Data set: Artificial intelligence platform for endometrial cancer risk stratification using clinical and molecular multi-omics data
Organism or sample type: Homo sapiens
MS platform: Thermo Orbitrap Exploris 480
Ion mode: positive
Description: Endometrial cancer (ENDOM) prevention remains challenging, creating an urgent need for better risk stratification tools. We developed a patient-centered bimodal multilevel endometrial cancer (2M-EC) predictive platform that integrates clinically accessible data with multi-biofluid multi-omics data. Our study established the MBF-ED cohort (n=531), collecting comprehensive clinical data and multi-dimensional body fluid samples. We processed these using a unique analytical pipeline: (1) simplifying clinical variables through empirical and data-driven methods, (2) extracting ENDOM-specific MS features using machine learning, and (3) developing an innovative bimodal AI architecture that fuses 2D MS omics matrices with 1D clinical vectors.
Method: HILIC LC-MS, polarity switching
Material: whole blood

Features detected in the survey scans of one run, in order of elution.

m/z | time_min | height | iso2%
364.121 | 5.44 | 1.4e6 | -
245.125 | 5.44 | 1.2e6 | -
162.113 | 5.44 | 1.0e6 | -
245.150 | 5.44 | 9.8e5 | -
232.129 | 5.44 | 7.7e5 | -
299.078 | 5.44 | 7.1e5 | -
189.087 | 5.44 | 6.3e5 | -
328.212 | 5.44 | 6.0e5 | -
200.103 | 5.44 | 5.1e5 | -
156.077 | 5.45 | 4.7e6 | -
84.081 | 5.45 | 4.4e6 | -
84.045 | 5.45 | 2.5e6 | -
639.243 | 5.45 | 2.1e6 | -
130.050 | 5.45 | 2.1e6 | -
279.084 | 5.45 | 2.1e6 | -
169.986 | 5.45 | 1.8e6 | -
169.058 | 5.45 | 1.6e6 | -
242.054 | 5.45 | 1.5e6 | -
262.202 | 5.45 | 1.3e6 | -
174.033 | 5.45 | 1.1e6 | -
188.103 | 5.45 | 9.5e5 | -
175.071 | 5.45 | 9.2e5 | -
281.107 | 5.45 | 8.9e5 | -
316.982 | 5.45 | 8.7e5 | -
151.048 | 5.45 | 7.0e5 | -
198.051 | 5.45 | 6.9e5 | -
106.086 | 5.45 | 5.8e5 | -
655.217 | 5.45 | 5.5e5 | -
198.087 | 5.47 | 5.4e6 | -
110.071 | 5.47 | 2.9e6 | -
617.260 | 5.47 | 2.4e6 | -
480.213 | 5.47 | 1.1e6 | -
239.092 | 5.47 | 8.8e5 | -
205.114 | 5.48 | 1.1e6 | -
305.018 | 5.48 | 7.7e5 | -
208.106 | 5.48 | 5.4e5 | -
142.086 | 5.48 | 5.3e5 | -
181.095 | 5.48 | 5.1e5 | -
70.065 | 5.49 | 5.6e6 | -
144.102 | 5.49 | 4.3e6 | -
158.045 | 5.49 | 9.9e5 | -
463.979 | 5.49 | 6.6e5 | -
185.960 | 5.49 | 5.3e5 | -
262.165 | 5.50 | 4.1e6 | -
206.054 | 5.50 | 2.3e6 | -
100.112 | 5.50 | 6.1e5 | -
479.953 | 5.50 | 5.4e5 | -
220.069 | 5.50 | 5.3e5 | -
205.120 | 5.51 | 5.0e6 | -
219.036 | 5.51 | 8.0e5 | -
623.247 | 5.52 | 8.8e5 | -
204.162 | 5.52 | 6.9e5 | -
204.150 | 5.52 | 6.8e5 | -
601.266 | 5.53 | 4.1e6 | -
226.105 | 5.53 | 6.2e5 | -
204.146 | 5.53 | 5.4e5 | -
102.091 | 5.54 | 7.9e5 | -
117.077 | 5.54 | 5.8e5 | -
204.100 | 5.55 | 2.1e6 | -
240.096 | 5.55 | 1.2e6 | -
160.034 | 5.55 | 8.4e5 | -
256.070 | 5.55 | 6.2e5 | -
204.143 | 5.55 | 5.8e5 | -
127.050 | 5.55 | 5.1e5 | -
247.093 | 5.56 | 3.5e6 | -
226.080 | 5.56 | 2.7e6 | -
242.054 | 5.56 | 1.5e6 | -
176.128 | 5.57 | 2.0e6 | -
488.319 | 5.57 | 1.4e6 | -
200.128 | 5.57 | 7.4e5 | -
184.133 | 5.59 | 1.9e6 | -
212.999 | 5.59 | 1.6e6 | -
213.098 | 5.59 | 1.2e6 | -
117.068 | 5.59 | 1.2e6 | -
403.010 | 5.59 | 8.5e5 | -
158.092 | 5.60 | 5.5e5 | -
160.097 | 5.62 | 4.1e6 | -
174.124 | 5.62 | 7.8e5 | -
294.101 | 5.62 | 6.2e5 | -
175.108 | 5.62 | 5.9e5 | -
312.111 | 5.63 | 1.4e6 | -
114.091 | 5.63 | 9.7e5 | -
202.082 | 5.63 | 8.9e5 | -
334.093 | 5.63 | 6.6e5 | -
71.061 | 5.64 | 4.3e6 | -
418.984 | 5.64 | 9.0e5 | -
225.098 | 5.64 | 7.7e5 | -
188.128 | 5.65 | 4.8e6 | -
186.113 | 5.65 | 2.1e6 | -
169.134 | 5.65 | 9.0e5 | -
434.958 | 5.65 | 9.0e5 | -
350.067 | 5.65 | 6.4e5 | -
226.119 | 5.65 | 5.5e5 | -
228.974 | 5.65 | 5.3e5 | -
333.144 | 5.66 | 6.0e6 | -
71.060 | 5.66 | 5.6e6 | -
174.113 | 5.66 | 3.9e6 | -
156.077 | 5.66 | 3.0e6 | -
128.071 | 5.66 | 1.5e6 | -
88.076 | 5.66 | 1.1e6 | -
315.134 | 5.66 | 6.6e5 | -
220.118 | 5.66 | 5.8e5 | -
106.086 | 5.67 | 4.9e6 | -
137.071 | 5.67 | 3.3e6 | -
307.080 | 5.67 | 2.7e6 | -
107.060 | 5.67 | 1.4e6 | -
97.076 | 5.67 | 1.3e6 | -
125.084 | 5.67 | 1.0e6 | -
165.058 | 5.67 | 8.0e5 | -
282.120 | 5.67 | 7.3e5 | -
215.139 | 5.67 | 7.3e5 | -
82.053 | 5.67 | 6.8e5 | -
120.102 | 5.67 | 5.1e5 | -
71.061 | 5.69 | 5.1e6 | -
269.125 | 5.69 | 3.0e6 | -
208.170 | 5.69 | 1.7e6 | -
109.064 | 5.69 | 1.5e6 | -
173.092 | 5.69 | 6.9e5 | -
293.064 | 5.71 | 2.6e6 | 8
280.139 | 5.71 | 1.9e6 | -
94.930 | 5.71 | 1.8e6 | -
262.129 | 5.71 | 1.0e6 | -
272.897 | 5.71 | 7.6e5 | -
234.941 | 5.71 | 6.0e5 | -
83.061 | 5.72 | 2.1e6 | -
129.066 | 5.74 | 2.6e6 | -
714.860 | 5.74 | 1.1e6 | -
266.056 | 5.74 | 5.4e5 | -
414.300 | 5.74 | 5.4e5 | -
495.124 | 5.76 | 1.4e6 | -
282.904 | 5.76 | 1.3e6 | -
253.109 | 5.76 | 8.0e5 | -
457.169 | 5.76 | 6.2e5 | -
344.134 | 5.76 | 5.6e5 | -
254.108 | 5.76 | 5.5e5 | -
186.106 | 5.78 | 3.9e6 | 4
200.068 | 5.78 | 1.5e6 | 8
184.090 | 5.78 | 7.7e5 | -
157.097 | 5.78 | 5.6e5 | -
148.043 | 5.79 | 1.0e6 | -
98.071 | 5.79 | 9.9e5 | -
143.082 | 5.80 | 3.0e6 | -
96.928 | 5.82 | 2.8e6 | -
151.144 | 5.82 | 2.6e6 | -
298.814 | 5.82 | 6.1e5 | -
436.726 | 5.82 | 5.4e5 | -
160.901 | 5.84 | 2.6e6 | -
114.032 | 5.85 | 2.5e6 | -
181.037 | 5.86 | 2.5e6 | -
454.698 | 5.86 | 2.2e6 | -
590.612 | 5.86 | 2.0e6 | -
508.666 | 5.86 | 1.8e6 | -
510.664 | 5.86 | 1.1e6 | -
646.578 | 5.86 | 7.0e5 | -
505.210 | 5.86 | 6.5e5 | -
306.008 | 5.88 | 1.3e6 | -
370.754 | 5.89 | 4.5e6 | 48
316.785 | 5.89 | 2.6e6 | -
592.610 | 5.89 | 1.5e6 | -
688.588 | 5.89 | 1.3e6 | -
191.982 | 5.89 | 1.3e6 | -
274.105 | 5.89 | 6.5e5 | -
396.790 | 5.89 | 5.5e5 | -
648.577 | 5.89 | 5.4e5 | -
744.555 | 5.89 | 5.3e5 | -
826.501 | 5.89 | 5.1e5 | -
452.700 | 5.90 | 4.4e6 | -
690.588 | 5.90 | 8.5e5 | -
176.885 | 5.90 | 8.4e5 | -
456.696 | 5.90 | 5.4e5 | -
828.499 | 5.91 | 5.5e5 | -
261.945 | 5.92 | 2.2e6 | -
552.675 | 5.92 | 1.7e6 | -
606.643 | 5.92 | 1.6e6 | -
321.018 | 5.92 | 1.3e6 | -
242.079 | 5.92 | 6.5e5 | -
550.677 | 5.93 | 3.0e6 | -
468.731 | 5.93 | 2.6e6 | -
470.729 | 5.93 | 1.4e6 | -
608.641 | 5.93 | 1.3e6 | -
591.611 | 5.93 | 1.1e6 | -
788.564 | 5.93 | 9.8e5 | -
443.858 | 5.93 | 6.8e5 | -
620.631 | 5.93 | 5.4e5 | -
534.296 | 5.94 | 3.2e6 | -
156.042 | 5.94 | 2.7e6 | -
405.902 | 5.94 | 1.4e6 | -
367.946 | 5.94 | 1.3e6 | -
786.565 | 5.94 | 9.9e5 | -
577.371 | 5.94 | 9.3e5 | -
706.619 | 5.94 | 8.8e5 | -
562.327 | 5.94 | 7.7e5 | -
533.345 | 5.94 | 7.6e5 | -
201.934 | 5.94 | 7.1e5 | -
558.296 | 5.94 | 5.6e5 | -
184.073 | 5.94 | 5.1e5 | -
227.950 | 5.95 | 4.6e6 | -
568.706 | 5.95 | 2.3e6 | -
267.111 | 5.95 | 9.1e5 | -
924.478 | 5.95 | 5.4e5 | -
